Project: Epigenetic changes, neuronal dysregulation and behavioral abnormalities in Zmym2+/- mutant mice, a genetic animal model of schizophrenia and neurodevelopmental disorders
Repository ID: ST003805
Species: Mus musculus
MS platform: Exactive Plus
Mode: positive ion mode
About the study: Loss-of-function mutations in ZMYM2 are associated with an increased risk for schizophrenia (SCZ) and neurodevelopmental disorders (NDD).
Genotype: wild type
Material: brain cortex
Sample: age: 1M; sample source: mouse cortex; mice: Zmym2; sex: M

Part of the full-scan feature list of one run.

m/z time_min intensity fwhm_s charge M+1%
385.236 6.25 2.4e5 86 - -
356.353 6.25 9.7e4 7 - -
369.352 6.26 1.4e5 4 1 30
351.288 6.26 1.3e5 5 1 20
566.350 6.26 1.3e5 30 - -
425.216 6.28 2.4e5 87 - -
354.271 6.28 3.1e5 32 - -
337.272 6.29 8.3e4 32 - -
386.239 6.29 7.7e4 32 - -
369.241 6.30 1.1e5 29 - -
395.314 6.30 6.1e5 3 1 24
373.332 6.30 1.4e5 3 1 21
464.388 6.33 1.5e5 3 - -
427.356 6.34 1.3e5 3 1 33
312.327 6.34 9.4e4 5 1 33
548.428 6.34 8.7e4 8 2 67
422.398 6.34 8.4e4 4 - -
437.340 6.35 9.6e4 3 1 27
567.381 6.35 7.7e4 3 1 38
467.388 6.35 7.5e4 3 - -
427.283 6.36 1.1e5 11 - -
470.422 6.37 2.1e5 6 1 29
421.369 6.37 1.5e5 6 1 39
451.379 6.37 7.3e4 18 - -
236.084 6.38 7.5e4 17 - -
439.380 6.38 3.6e5 5 1 28
405.301 6.38 2.7e5 10 1 30
461.361 6.38 2.4e5 4 1 30
408.204 6.38 9.7e4 4 - -
355.253 6.38 9.1e4 3 - -
419.351 6.38 8.7e4 7 - -
421.330 6.38 8.0e4 6 - -
532.423 6.38 7.4e4 3 - -
323.227 6.39 1.9e5 4 1 19
391.214 6.39 1.6e5 4 1 27
405.229 6.39 8.8e4 3 - -
397.231 6.39 8.7e4 4 - -
432.333 6.39 8.6e4 4 - -
329.243 6.39 1.8e5 3 1 23
383.248 6.39 1.5e5 4 - -
484.474 6.39 8.5e4 4 1 37
607.498 6.39 7.6e4 2 - -
533.419 6.40 9.2e4 11 - -
514.449 6.41 1.1e5 47 - -
397.369 6.43 1.5e5 9 - -
554.480 6.44 1.4e5 71 - -
343.322 6.44 1.3e5 9 1 26
578.387 6.44 9.2e4 4 1 52
369.352 6.44 8.6e4 3 1 34
688.501 6.44 8.4e4 3 1 59
571.399 6.45 3.3e5 4 1 44
367.319 6.45 5.2e5 4 1 23
409.330 6.45 3.5e5 8 1 25
345.337 6.45 9.0e4 3 - -
566.443 6.45 9.0e4 3 - -
511.437 6.46 1.2e5 16 - -
355.322 6.46 2.9e5 6 1 21
638.424 6.46 1.3e5 4 1 40
425.340 6.46 6.3e5 4 1 36
385.347 6.46 3.1e5 4 1 30
372.348 6.46 1.1e5 6 - -
334.309 6.46 7.7e4 3 - -
312.327 6.47 3.4e5 3 1 19
546.490 6.47 2.2e5 4 1 40
417.301 6.52 9.6e4 9 - -
659.485 6.52 7.7e4 4 2 48
451.149 6.53 8.3e4 30 - -
615.457 6.54 8.8e4 4 2 61
577.448 6.55 1.2e5 7 2 65
593.444 6.55 9.0e4 4 - -
385.332 6.56 2.2e5 5 1 19
378.337 6.56 8.3e4 4 - -
593.945 6.57 8.3e4 4 - -
571.430 6.57 9.2e4 4 2 70
549.416 6.58 1.1e5 3 2 52
718.634 6.59 9.4e4 3 - -
701.621 6.59 8.7e4 3 1 52
376.298 6.59 6.5e5 3 1 25
573.408 6.60 6.4e5 3 1 33
697.660 6.60 4.6e5 3 1 44
551.426 6.60 4.4e5 4 1 41
675.678 6.60 3.9e5 3 1 49
527.403 6.60 9.9e4 3 2 51
505.389 6.60 1.4e5 5 2 42
321.316 6.61 2.9e5 3 1 27
778.634 6.61 5.1e5 4 1 49
398.375 6.61 1.0e5 4 - -
396.395 6.62 1.2e5 4 - -
371.392 6.62 1.2e5 3 - -
414.432 6.62 1.4e5 4 1 28
347.295 6.62 1.3e5 4 - -
746.665 6.62 3.6e5 3 1 61
436.414 6.63 1.2e5 4 - -
568.495 6.64 1.4e5 71 - -
494.308 6.64 8.7e4 5 - -
425.304 6.65 7.5e5 4 1 30
418.390 6.65 5.8e5 4 1 29
795.671 6.65 4.3e5 2 1 54
729.406 6.65 1.8e5 3 1 49
435.346 6.65 1.6e5 9 - -
295.300 6.65 1.3e5 3 - -
478.179 6.67 1.4e5 3 - -
459.269 6.68 8.4e4 11 - -
411.384 6.69 1.1e5 11 - -
419.340 6.69 1.6e5 7 - -
435.384 6.69 1.1e5 5 1 35
478.374 6.70 3.5e5 13 1 30
371.102 6.70 1.2e5 8 - -
475.378 6.70 1.1e5 5 - -
441.330 6.70 9.2e4 10 - -
441.324 6.70 7.7e4 3 - -
453.395 6.70 3.1e5 5 1 26
419.346 6.70 2.4e5 10 1 24
419.279 6.70 8.0e4 11 - -
452.366 6.70 2.7e5 10 - -
419.287 6.71 2.0e5 11 - -
799.609 6.71 1.4e5 11 1 46
628.196 6.71 4.1e5 3 1 61
293.175 6.72 2.5e5 11 - -
423.346 6.72 1.6e5 6 1 29
419.293 6.72 1.6e5 11 - -
386.364 6.72 7.8e4 7 - -
854.652 6.73 1.2e5 7 - -
606.971 6.73 8.6e4 8 - -
855.657 6.74 8.2e4 6 - -
444.406 6.75 1.9e5 14 - -
771.577 6.75 1.0e5 14 1 58
275.165 6.75 3.4e5 10 1 21
568.193 6.75 1.7e5 4 1 51
492.406 6.75 1.7e5 10 - -
518.422 6.75 1.7e5 10 1 44
525.452 6.75 1.1e5 18 - -
552.484 6.75 9.0e4 3 - -
606.470 6.77 1.5e5 5 1 24
416.375 6.78 1.5e5 11 - -
425.340 6.78 7.1e5 3 1 30
399.348 6.78 4.5e5 10 1 27
385.347 6.78 2.4e5 3 1 29
638.423 6.78 1.8e5 3 1 38
843.650 6.78 1.3e5 3 - -
508.459 6.78 9.8e4 3 1 52
402.373 6.78 9.4e4 3 - -
464.432 6.79 1.1e5 3 1 35
376.379 6.79 7.8e4 4 - -
420.405 6.80 1.1e5 4 1 34
430.390 6.82 2.1e5 9 - -
385.332 6.85 2.0e5 9 - -
580.435 6.85 1.5e5 3 1 33
489.314 6.87 1.9e5 3 - -
409.369 6.87 1.2e5 7 1 32
399.363 6.91 1.6e5 4 1 29
652.439 6.92 3.2e5 3 1 42
512.505 6.93 6.4e5 4 1 33
455.314 6.95 4.4e5 14 - -
456.318 6.96 1.4e5 13 - -
635.491 6.96 1.5e5 8 2 64
423.346 6.97 1.6e5 6 - -
400.353 6.99 1.1e5 5 - -
464.375 7.00 1.9e5 16 - -
498.453 7.01 1.6e5 6 1 33
467.411 7.02 2.5e5 5 1 29
493.351 7.02 1.2e5 4 1 34
489.394 7.02 1.2e5 5 1 34
449.400 7.02 8.8e4 5 1 33
236.062 7.02 7.9e4 10 - -
488.396 7.02 2.6e5 3 - -
425.400 7.02 9.5e4 10 - -
367.337 7.03 1.6e5 3 1 33
434.336 7.03 2.9e5 13 - -
458.422 7.04 2.0e5 15 - -
405.314 7.12 9.6e4 4 - -
383.332 7.13 4.5e5 4 1 29
437.361 7.14 5.0e5 5 1 28
383.353 7.14 3.8e5 6 1 24
665.014 7.14 8.9e4 9 - -
400.379 7.14 1.4e5 7 1 28
405.335 7.15 1.1e5 7 - -
446.422 7.15 7.6e4 4 1 33
664.512 7.16 1.2e5 8 1 42
340.358 7.16 6.3e5 3 1 23
362.340 7.16 1.7e5 3 1 24
939.598 7.17 1.2e5 3 1 60
934.642 7.18 1.3e5 3 1 64
288.923 7.18 9.0e4 66 - -
498.347 7.24 1.7e5 10 1 36
463.377 7.25 2.6e5 8 - -
479.373 7.25 1.2e5 11 1 41
366.374 7.25 4.3e5 3 1 25
503.303 7.25 1.6e5 13 - -
388.356 7.26 1.6e5 4 1 34
439.356 7.27 1.5e5 4 1 32
367.337 7.27 1.2e5 5 1 28
426.395 7.28 9.5e4 9 - -
385.348 7.30 4.5e5 4 1 30
407.330 7.30 1.2e5 3 1 35
415.379 7.31 3.5e5 4 1 18
450.158 7.31 2.1e5 83 - -
503.409 7.31 7.6e4 6 - -
432.406 7.32 3.3e5 3 1 32
446.422 7.32 1.0e5 4 1 31
453.336 7.32 1.6e5 4 1 29
650.444 7.32 1.2e5 4 1 43
693.533 7.35 9.9e4 8 1 47
449.362 7.36 2.4e5 4 - -
428.384 7.36 8.2e4 3 - -
694.034 7.36 7.8e4 10 - -
485.304 7.38 1.0e5 4 - -
429.374 7.38 9.1e4 4 - -
478.390 7.40 3.1e5 4 1 32
270.978 7.40 1.0e5 65 - -
226.952 7.41 9.3e4 64 - -
494.567 7.43 1.3e5 4 - -
540.536 7.46 5.0e5 6 1 37
238.068 7.46 5.6e5 84 - -
428.373 7.47 7.3e4 7 - -
702.215 7.48 2.7e5 3 1 62
610.542 7.48 1.3e5 17 - -
798.567 7.48 1.2e5 7 1 51
521.458 7.48 1.1e5 9 - -
414.395 7.48 1.0e5 6 - -
234.951 7.48 8.8e4 57 - -
589.483 7.48 8.4e4 13 - -
577.484 7.48 7.6e4 8 - -
472.437 7.48 4.0e5 7 - -
397.369 7.48 2.9e5 13 1 22
483.406 7.48 1.5e5 9 - -
327.290 7.48 1.2e5 12 - -
486.417 7.48 1.2e5 11 - -
722.556 7.48 1.1e5 9 - -
493.426 7.48 1.0e5 8 - -
435.384 7.48 1.0e5 9 - -
547.436 7.48 9.0e4 12 - -
549.453 7.48 8.7e4 11 - -
814.561 7.48 8.5e4 4 - -
535.437 7.48 8.4e4 10 - -
521.421 7.48 7.9e4 9 - -
341.306 7.49 3.9e5 10 1 26
376.343 7.49 3.1e5 9 1 28
553.484 7.49 2.4e5 9 - -
425.364 7.49 2.3e5 21 1 30
542.479 7.49 2.1e5 9 1 47
525.453 7.49 2.0e5 8 - -
437.400 7.49 1.8e5 9 - -
481.426 7.49 1.7e5 9 - -
348.312 7.49 1.6e5 13 - -
654.568 7.49 1.6e5 10 - -
461.363 7.49 1.5e5 16 - -
528.464 7.49 1.5e5 10 - -
314.278 7.49 1.3e5 9 - -
419.389 7.49 1.3e5 5 - -
682.564 7.49 1.2e5 10 1 45
523.437 7.49 1.1e5 10 - -
598.470 7.49 1.1e5 9 - -
507.442 7.49 1.0e5 9 - -
355.285 7.49 1.0e5 13 - -
413.327 7.49 1.0e5 9 - -
546.438 7.49 1.0e5 7 - -
537.453 7.49 9.9e4 9 - -
565.484 7.49 9.7e4 9 - -
454.426 7.49 9.4e4 7 - -
760.587 7.49 9.2e4 1 - -
734.571 7.49 9.0e4 2 - -
610.471 7.49 8.7e4 5 - -
642.532 7.49 8.6e4 9 - -
462.148 7.49 8.2e4 6 - -
641.557 7.49 7.8e4 9 - -
694.600 7.49 7.8e4 11 - -
571.514 7.49 7.7e4 12 - -
401.343 7.49 7.6e4 12 - -
432.886 7.49 7.6e4 14 - -
710.559 7.49 7.2e4 10 - -
608.467 7.49 4.7e5 3 - -
399.348 7.49 3.2e5 10 - -
776.582 7.49 2.2e5 5 - -
626.537 7.49 1.9e5 11 - -
584.490 7.49 1.9e5 9 - -
332.288 7.49 1.8e5 9 - -
570.476 7.49 1.6e5 9 - -
596.526 7.49 1.4e5 19 - -
668.548 7.49 1.4e5 10 - -
836.546 7.49 1.3e5 11 - -
792.578 7.49 1.3e5 5 1 46
637.307 7.49 1.2e5 17 - -
439.416 7.49 1.2e5 7 - -
654.533 7.49 1.1e5 11 - -
421.368 7.49 1.0e5 13 - -
551.469 7.49 1.0e5 9 - -
463.416 7.49 9.4e4 7 - -
557.498 7.49 9.3e4 10 - -
712.574 7.49 8.2e4 12 - -
656.548 7.49 8.1e4 8 - -
670.563 7.49 8.0e4 9 - -
367.322 7.49 7.9e4 10 - -
399.312 7.49 7.7e4 8 - -
682.528 7.49 7.7e4 9 - -
822.566 7.49 7.5e4 5 - -
628.480 7.49 7.3e4 3 - -
528.428 7.50 1.4e5 9 - -
407.352 7.50 1.1e5 13 - -
477.432 7.50 1.1e5 7 - -
395.353 7.50 9.6e4 8 - -
329.269 7.50 8.8e4 9 - -
540.428 7.50 8.4e4 25 - -
539.433 7.50 7.8e4 8 - -
351.290 7.50 7.4e4 14 - -
509.421 7.50 1.3e5 8 - -
353.306 7.50 9.6e4 9 - -
696.543 7.50 7.9e4 10 - -
821.698 7.51 4.6e5 5 1 54
453.351 7.51 3.9e5 4 - -
439.379 7.51 2.3e5 9 - -
609.471 7.51 2.2e5 3 - -
385.332 7.51 2.2e5 9 - -
257.227 7.51 2.1e5 3 - -
386.379 7.51 1.9e5 3 - -
435.347 7.51 1.5e5 12 - -
313.289 7.51 1.4e5 3 - -
233.227 7.51 1.3e5 3 - -
820.700 7.51 1.2e5 4 - -
229.196 7.51 1.1e5 3 - -
554.444 7.51 9.6e4 12 - -
285.258 7.51 9.5e4 3 - -
247.243 7.51 9.5e4 3 - -
449.400 7.51 9.4e4 9 - -
239.237 7.51 7.4e4 11 - -
365.106 7.51 7.3e4 26 - -
795.701 7.51 6.8e5 3 1 56
404.390 7.51 3.3e5 3 1 25
243.211 7.51 3.1e5 4 1 23
387.363 7.51 3.0e5 4 1 28
539.469 7.51 2.2e5 8 - -
441.395 7.51 2.1e5 9 - -
453.395 7.51 2.0e5 11 - -
401.378 7.51 1.9e5 4 - -
792.693 7.51 1.9e5 2 2 111
986.372 7.51 1.7e5 2 - -
477.393 7.51 1.7e5 12 - -
497.421 7.51 1.6e5 9 - -
542.444 7.51 1.4e5 11 - -
259.243 7.51 1.3e5 3 - -
287.274 7.51 1.2e5 3 - -
393.337 7.51 1.2e5 9 - -
599.510 7.51 1.1e5 7 2 58
452.356 7.51 1.1e5 4 - -
584.455 7.51 1.0e5 10 - -
986.873 7.51 9.7e4 2 - -
567.464 7.51 9.6e4 8 - -
837.549 7.51 8.4e4 10 - -
609.510 7.51 8.2e4 8 - -
339.290 7.51 8.1e4 9 - -
299.274 7.51 7.8e4 3 - -
593.516 7.51 7.4e4 10 - -
585.493 7.51 7.4e4 10 - -
451.416 7.51 7.4e4 8 - -
509.458 7.52 2.8e5 8 - -
495.442 7.52 2.2e5 12 1 41
552.198 7.52 1.6e5 3 1 38
383.317 7.52 1.4e5 14 - -
535.474 7.52 1.1e5 10 - -
273.258 7.52 1.0e5 3 - -
458.385 7.52 9.8e4 11 - -
439.343 7.52 8.8e4 5 - -
985.871 7.52 8.2e4 3 - -
357.301 7.52 1.5e5 10 - -
302.270 7.52 1.3e5 19 - -
379.321 7.52 1.2e5 9 - -
481.390 7.52 1.0e5 9 - -
454.355 7.52 1.0e5 5 - -
561.451 7.52 9.2e4 13 - -
367.337 7.52 8.7e4 8 - -
570.440 7.52 8.5e4 11 - -
497.385 7.52 8.3e4 8 - -
557.462 7.52 7.8e4 9 - -
698.560 7.52 7.2e4 11 - -
388.343 7.53 1.1e5 14 - -
381.337 7.53 1.0e5 10 - -
467.411 7.53 1.7e5 11 - -
668.583 7.53 1.2e5 10 - -
483.443 7.53 1.2e5 7 - -
808.550 7.53 1.0e5 4 - -
777.586 7.53 1.0e5 6 - -
495.406 7.53 1.0e5 10 - -
430.890 7.53 8.7e4 27 - -
563.468 7.53 8.2e4 7 - -
511.437 7.53 1.9e5 8 - -
469.427 7.53 1.7e5 7 - -
472.401 7.53 1.2e5 10 - -
626.502 7.53 1.1e5 10 - -
514.412 7.53 1.1e5 11 - -
655.337 7.53 1.1e5 11 - -
467.374 7.53 9.7e4 9 - -
486.380 7.53 9.3e4 9 - -
628.517 7.53 9.0e4 9 - -
416.338 7.53 8.8e4 8 - -
682.599 7.53 8.2e4 12 1 62
595.495 7.53 7.8e4 7 - -
472.365 7.53 7.6e4 10 - -
621.547 7.53 7.2e4 6 - -
385.347 7.54 2.0e5 7 1 38
514.448 7.54 1.5e5 9 - -
